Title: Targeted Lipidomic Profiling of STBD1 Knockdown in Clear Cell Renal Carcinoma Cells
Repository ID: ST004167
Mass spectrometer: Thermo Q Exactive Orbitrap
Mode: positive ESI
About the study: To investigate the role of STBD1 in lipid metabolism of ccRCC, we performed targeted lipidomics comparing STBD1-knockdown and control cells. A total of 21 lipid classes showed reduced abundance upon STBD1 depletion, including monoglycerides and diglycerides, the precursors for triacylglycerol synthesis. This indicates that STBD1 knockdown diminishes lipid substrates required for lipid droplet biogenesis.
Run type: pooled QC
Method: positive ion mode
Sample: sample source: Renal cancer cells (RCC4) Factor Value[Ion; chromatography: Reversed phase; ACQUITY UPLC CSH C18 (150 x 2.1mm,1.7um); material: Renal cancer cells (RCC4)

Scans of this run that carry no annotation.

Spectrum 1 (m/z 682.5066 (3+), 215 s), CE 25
strong [over 50%]: 87.0444 117.0912 175.1328 634.7402 1191.0709 1311.2726 1523.9912 2012.4135
medium [10 to 50%]: 96.1849 97.4805 105.1644 126.0555 130.2720 185.6573

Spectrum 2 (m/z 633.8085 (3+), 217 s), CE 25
strong [over 50%]: 117.0915 175.1330
medium [10 to 50%]: 97.4803 140.1798 243.2707 244.9305 295.5145 448.3533 464.2617 478.0798 1332.7582

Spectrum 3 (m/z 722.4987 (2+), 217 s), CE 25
strong [over 50%]: 227.2005
medium [10 to 50%]: 79.3785 89.0604 97.4812 133.0865 134.0441 221.5983 268.0878 269.6610 309.8695 353.7252 943.5104 957.5425 1068.4255

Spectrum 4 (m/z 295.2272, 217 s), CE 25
strong [over 50%]: 164.9215 266.8929 277.2169 295.2251
medium [10 to 50%]: 108.8854 160.0290

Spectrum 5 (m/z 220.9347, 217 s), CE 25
strong [over 50%]: 90.9773
weak [up to 10%]: 91.9118 95.0858 156.9627 203.1422

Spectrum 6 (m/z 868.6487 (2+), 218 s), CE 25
strong [over 50%]: 117.0914 175.1330
medium [10 to 50%]: 87.0448 99.0810 101.0966 108.0864 115.0758 137.1071 157.1225 233.1747
weak [up to 10%]: 97.0656 97.4833 133.0881 159.1380 176.1359 291.2176 337.2321 410.1741 425.3117 465.3432 575.0906 1647.9362

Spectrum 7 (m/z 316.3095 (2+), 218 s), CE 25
strong [over 50%]: 492.4756
medium [10 to 50%]: 140.1435 266.8926 316.3098 493.4776 518.4913
weak [up to 10%]: 84.0815 97.4818 107.4663 279.7649 291.4840 342.4240

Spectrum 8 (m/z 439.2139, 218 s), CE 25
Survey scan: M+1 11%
strong [over 50%]: 102.1283
medium [10 to 50%]: 88.1128
weak [up to 10%]: 173.8743

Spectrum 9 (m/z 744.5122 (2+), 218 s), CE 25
strong [over 50%]: 227.2009
medium [10 to 50%]: 89.0601 97.4792 97.4857 227.1807 974.2228
weak [up to 10%]: 79.7415 120.9904 152.2429 153.7621 212.6292 1073.3519

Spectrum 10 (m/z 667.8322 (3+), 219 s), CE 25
strong [over 50%]: 97.4815 117.0910 141.9155 175.1326 210.3707 217.9063 441.5836 536.9603 916.8037 1156.7566
medium [10 to 50%]: 83.8689 96.2394 196.9542

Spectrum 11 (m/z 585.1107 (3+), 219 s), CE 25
strong [over 50%]: 117.0908 175.1333 233.1755
medium [10 to 50%]: 87.0449 94.3581 97.4813 115.0755 115.6717 117.7679 146.2528 151.1766 328.5067 381.1602 416.0579 522.9893 595.9423 601.8655 626.1999 648.0757 1125.1019

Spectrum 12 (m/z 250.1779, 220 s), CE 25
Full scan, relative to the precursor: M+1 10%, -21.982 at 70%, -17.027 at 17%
strong [over 50%]: 250.1788
medium [10 to 50%]: 241.9890

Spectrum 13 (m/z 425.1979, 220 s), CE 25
strong [over 50%]: 88.1128 90.9773 220.9351 288.9227
medium [10 to 50%]: 318.8101

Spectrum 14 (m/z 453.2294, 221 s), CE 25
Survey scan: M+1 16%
strong [over 50%]: 102.1283
weak [up to 10%]: 316.8700 453.2263

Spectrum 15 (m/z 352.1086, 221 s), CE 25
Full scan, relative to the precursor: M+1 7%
strong [over 50%]: 102.1283
weak [up to 10%]: 90.9776 222.9791 348.9958

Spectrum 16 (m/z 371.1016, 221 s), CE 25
strong [over 50%]: 91.0581 285.0103 355.0705
medium [10 to 50%]: 136.0862

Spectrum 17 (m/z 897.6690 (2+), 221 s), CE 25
strong [over 50%]: 117.0914 175.1331
medium [10 to 50%]: 76.5320 87.0448 89.8830 94.8744 97.4806 97.4871 99.0809 103.1682 108.0860 115.0761 157.1230 198.2471 233.1752 291.2151 295.5151 297.6367 576.9833 952.3739 1148.1101 1419.5096

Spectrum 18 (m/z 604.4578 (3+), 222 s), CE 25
strong [over 50%]: 87.0451 97.4811 117.0914 154.3423 233.1754 534.5212 601.1199 1041.6091
medium [10 to 50%]: 89.1016 111.2909 140.9113 232.9930

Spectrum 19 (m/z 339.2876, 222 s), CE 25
strong [over 50%]: 339.2878
medium [10 to 50%]: 76.7088 77.4345 91.6317 97.4817 107.4834 116.1691 151.5668 160.9920 164.5474 178.3720 206.3133 219.5890

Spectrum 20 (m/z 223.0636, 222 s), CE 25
strong [over 50%]: 164.9306 177.1285
medium [10 to 50%]: 92.8886 97.1274 218.2609

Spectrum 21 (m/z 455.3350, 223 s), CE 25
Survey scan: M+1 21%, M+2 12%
strong [over 50%]: 455.3350
weak [up to 10%]: 114.8819 209.0987 282.8010 309.2389 423.1053

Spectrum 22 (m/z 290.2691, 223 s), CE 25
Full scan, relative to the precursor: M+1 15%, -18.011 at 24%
strong [over 50%]: 290.2683
medium [10 to 50%]: 242.2472
weak [up to 10%]: 90.9772

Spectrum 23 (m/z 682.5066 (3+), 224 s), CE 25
strong [over 50%]: 117.0915 175.1331
medium [10 to 50%]: 87.4950 97.4795 97.4848 99.6822 122.4522 131.9666 246.5789 249.6364 270.8678 283.2465 1255.2494

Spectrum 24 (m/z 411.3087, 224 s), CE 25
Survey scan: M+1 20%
strong [over 50%]: 97.4810 411.3075
medium [10 to 50%]: 98.3036 110.2896 154.0505 236.6096

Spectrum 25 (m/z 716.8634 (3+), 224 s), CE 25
strong [over 50%]: 117.0913 175.1328 580.6525 580.7354
medium [10 to 50%]: 97.4806 99.0808 115.0756 296.1168 395.5743 441.1665 554.7958 766.6049 1712.8977 1991.6548

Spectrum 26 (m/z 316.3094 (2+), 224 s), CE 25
strong [over 50%]: 492.4761
medium [10 to 50%]: 97.4785 97.4853 140.1438 266.8922 316.3109 493.4773 518.4898
weak [up to 10%]: 79.5489 80.3112 93.6441 99.6617 131.5079 132.4899 135.7359 218.0897 257.6742 287.7609 450.0523

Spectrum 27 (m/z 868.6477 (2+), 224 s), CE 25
strong [over 50%]: 117.0915
medium [10 to 50%]: 87.0447 97.4837 99.0814 101.0967 108.0859 115.0759 137.1064 157.1223 175.1333 233.1749 272.0947 399.7848 497.7733 641.6021 659.4070 1064.0242 1309.8424 1438.1168
weak [up to 10%]: 129.3978 129.6998 151.1587

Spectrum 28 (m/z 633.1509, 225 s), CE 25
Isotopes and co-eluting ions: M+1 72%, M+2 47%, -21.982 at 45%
strong [over 50%]: 633.1503
weak [up to 10%]: 166.0365 176.0246 272.1413 284.1442 390.2316 470.3906 476.8926 497.6703

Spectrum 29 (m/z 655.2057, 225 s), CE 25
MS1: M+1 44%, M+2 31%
strong [over 50%]: 97.4806
medium [10 to 50%]: 126.4044 238.7942 649.8729

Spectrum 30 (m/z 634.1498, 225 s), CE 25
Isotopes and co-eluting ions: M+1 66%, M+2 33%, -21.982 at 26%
strong [over 50%]: 634.1514
weak [up to 10%]: 117.0915 175.1342 248.7642 343.2774 385.6968

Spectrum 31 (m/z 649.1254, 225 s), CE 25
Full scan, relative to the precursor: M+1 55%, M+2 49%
strong [over 50%]: 294.0414 341.3577 370.4523 649.1216

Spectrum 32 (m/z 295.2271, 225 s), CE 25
strong [over 50%]: 266.8921 295.2258
medium [10 to 50%]: 181.1231 197.1661 278.3077

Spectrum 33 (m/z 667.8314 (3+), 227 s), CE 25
strong [over 50%]: 97.4825 115.0753 117.0914
medium [10 to 50%]: 79.2499 87.0444 93.8492 114.0516 124.7406 127.0340 129.4526 160.3666 233.1751 244.1399 333.8669 398.1530 440.3947 1423.8405

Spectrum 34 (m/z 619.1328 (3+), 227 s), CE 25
strong [over 50%]: 97.4823
medium [10 to 50%]: 76.5351 96.0148 96.7184 107.1297 117.0912 132.1768 142.0500 447.6582 534.6289

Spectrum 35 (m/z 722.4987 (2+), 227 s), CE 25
strong [over 50%]: 227.2006
medium [10 to 50%]: 89.0603 96.2806 96.2872 97.4832 118.7196 120.7697 133.0858 136.9303 139.1146 222.7028 228.2048 893.3237

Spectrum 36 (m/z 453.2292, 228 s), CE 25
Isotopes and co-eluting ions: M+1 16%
strong [over 50%]: 102.1283

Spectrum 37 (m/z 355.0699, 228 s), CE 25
strong [over 50%]: 91.0580 285.0100 355.0687
medium [10 to 50%]: 109.1018 113.0573 121.9233 168.7996 269.9885

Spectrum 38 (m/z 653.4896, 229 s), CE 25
strong [over 50%]: 117.0914 175.1324 580.6990
medium [10 to 50%]: 82.0410 87.0449 102.9752 138.9127 149.0842 199.8533 642.0616

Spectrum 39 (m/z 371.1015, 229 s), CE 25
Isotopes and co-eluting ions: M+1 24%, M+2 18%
strong [over 50%]: 91.0578 285.0097 355.0717
medium [10 to 50%]: 84.1132 148.1692 191.0949 286.9792 295.9926 366.4375

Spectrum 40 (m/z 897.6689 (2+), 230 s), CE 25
strong [over 50%]: 117.0915 175.1332
medium [10 to 50%]: 87.0447 97.4788 97.4852 99.0810 101.0967 108.0863 115.0757 137.1069 157.1229 159.1375 233.1755 291.2175 367.2691
weak [up to 10%]: 444.7087 465.3450 1016.3967 1086.9896 1225.4976 1255.1594 1641.7654

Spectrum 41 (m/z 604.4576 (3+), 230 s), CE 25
strong [over 50%]: 97.4822 117.0914 175.1334
medium [10 to 50%]: 83.3369 85.7010 87.0445 99.0809 115.0173 115.0761 125.0423 126.7209 128.8887 137.1067 233.1746 291.2183 323.5506 391.3764 532.4291 548.2568 715.3709 950.6367 1467.0286

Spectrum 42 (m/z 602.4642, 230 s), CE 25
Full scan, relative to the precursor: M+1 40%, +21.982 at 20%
strong [over 50%]: 602.4637
medium [10 to 50%]: 256.2633 300.2902
weak [up to 10%]: 313.8897 386.3089 584.1095

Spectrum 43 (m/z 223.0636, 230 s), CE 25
strong [over 50%]: 164.9304
medium [10 to 50%]: 100.0969 121.1014 163.1476 167.8079

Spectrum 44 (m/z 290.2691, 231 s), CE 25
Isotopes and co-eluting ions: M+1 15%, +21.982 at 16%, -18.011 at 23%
strong [over 50%]: 290.2685
medium [10 to 50%]: 242.2474
weak [up to 10%]: 90.9775 145.8718 162.0321 201.8382 204.2244

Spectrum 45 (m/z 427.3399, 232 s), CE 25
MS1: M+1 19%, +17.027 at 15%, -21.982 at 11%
strong [over 50%]: 427.3403
weak [up to 10%]: 159.1014 234.8779 291.2002 381.2670

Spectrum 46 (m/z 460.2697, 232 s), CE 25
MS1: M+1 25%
strong [over 50%]: 119.0859
medium [10 to 50%]: 81.9997 187.1777 288.8438 409.7776

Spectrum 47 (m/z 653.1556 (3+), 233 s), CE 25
strong [over 50%]: 97.4820 115.0761 116.0713 117.0915 337.1055 475.3622 476.3631 544.0011 988.2037 1079.4561 1093.1245 1529.5002 1910.8015
medium [10 to 50%]: 81.2240 84.6219 90.8426 160.0432 175.1329 209.0871 259.8752 335.1098 492.0172

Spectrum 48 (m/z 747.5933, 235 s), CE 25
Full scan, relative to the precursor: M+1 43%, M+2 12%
strong [over 50%]: 747.5924
weak [up to 10%]: 83.0662 89.0608 133.0865 138.9473 174.1616 184.0739 407.2975 427.2479 463.5598 494.2112 629.3197 741.6023

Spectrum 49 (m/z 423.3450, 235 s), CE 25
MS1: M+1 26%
strong [over 50%]: 423.3426
medium [10 to 50%]: 80.9485 126.0660 297.8595

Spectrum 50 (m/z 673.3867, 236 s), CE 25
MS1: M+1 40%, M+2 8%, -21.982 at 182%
strong [over 50%]: 514.3506 595.4089 673.3864
medium [10 to 50%]: 253.1303 339.2879
weak [up to 10%]: 279.1124 357.0888 494.3267 629.3959

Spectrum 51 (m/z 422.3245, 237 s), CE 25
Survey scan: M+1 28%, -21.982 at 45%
strong [over 50%]: 422.3252
medium [10 to 50%]: 116.0709
weak [up to 10%]: 79.9682 87.0072 312.0835 340.2933

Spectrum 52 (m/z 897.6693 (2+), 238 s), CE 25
strong [over 50%]: 117.0913 175.1331
medium [10 to 50%]: 87.0447 97.4796 97.4855 99.0810 101.0967 108.0861 115.0756 157.1227 159.1378 166.1280 233.1752 291.2172
weak [up to 10%]: 81.0705 137.1073 146.1126 184.0733 204.1534 349.2593 1131.0079 1536.5887

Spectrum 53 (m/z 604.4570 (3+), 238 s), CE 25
strong [over 50%]: 117.0913
medium [10 to 50%]: 75.6312 87.0449 92.0713 95.8946 97.4865 115.0757 115.3623 128.6364 150.6049 167.4926 175.1329 233.1751 347.3611 688.7955 938.2100

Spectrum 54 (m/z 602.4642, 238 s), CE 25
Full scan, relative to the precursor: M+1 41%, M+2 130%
strong [over 50%]: 602.4638
medium [10 to 50%]: 300.2907
weak [up to 10%]: 93.9837 180.0724 313.7530 495.3391

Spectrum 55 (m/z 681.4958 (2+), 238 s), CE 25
strong [over 50%]: 89.0603 97.4822 133.0863
medium [10 to 50%]: 99.6321 119.7883 146.1686 171.5733 177.1122 194.7365 221.1379 341.4998 600.9535 772.4895 1040.3217 1103.0277 1197.2657

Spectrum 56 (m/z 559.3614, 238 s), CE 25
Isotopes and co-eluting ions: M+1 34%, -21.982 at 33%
strong [over 50%]: 256.2636 257.2670 559.3585
weak [up to 10%]: 76.0141 81.0127 82.0025 88.0769 249.1560

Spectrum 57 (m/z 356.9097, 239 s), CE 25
strong [over 50%]: 90.9773 220.9347
medium [10 to 50%]: 95.4126 97.4798 108.0386 111.6363 133.7219 165.3107 240.5305

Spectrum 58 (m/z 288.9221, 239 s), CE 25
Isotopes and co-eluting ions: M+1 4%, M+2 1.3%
strong [over 50%]: 90.9773
medium [10 to 50%]: 220.9347

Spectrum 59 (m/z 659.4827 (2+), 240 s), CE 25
strong [over 50%]: 89.0602 133.0863
medium [10 to 50%]: 78.1694 85.1014 97.4814 157.4882 177.1127 189.7064 1110.3479

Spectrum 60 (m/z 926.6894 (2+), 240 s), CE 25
strong [over 50%]: 97.4823 117.0914 175.1329
medium [10 to 50%]: 87.0445 99.0813 101.0960 108.0860 115.0756 119.5879 157.1228 178.0046 231.0495 233.1747 234.2471 375.5212 907.4078 1026.5632

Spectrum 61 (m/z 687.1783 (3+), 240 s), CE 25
strong [over 50%]: 76.0649 87.0448 97.4795 97.4854 117.0915 154.7576 175.1327 271.6892 371.7639 1512.5212 1562.7566
medium [10 to 50%]: 92.3314 97.8264 98.8886 125.8232 206.7109 260.6121 261.0772 391.0759

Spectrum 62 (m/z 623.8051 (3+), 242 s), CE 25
strong [over 50%]: 117.0916 175.1328 233.1741
medium [10 to 50%]: 87.0448 97.4818 108.0863 115.0756 152.2861 416.6849 516.9182 1630.2086

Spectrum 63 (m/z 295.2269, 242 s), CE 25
strong [over 50%]: 164.9203 266.8919 295.2260
medium [10 to 50%]: 214.9327
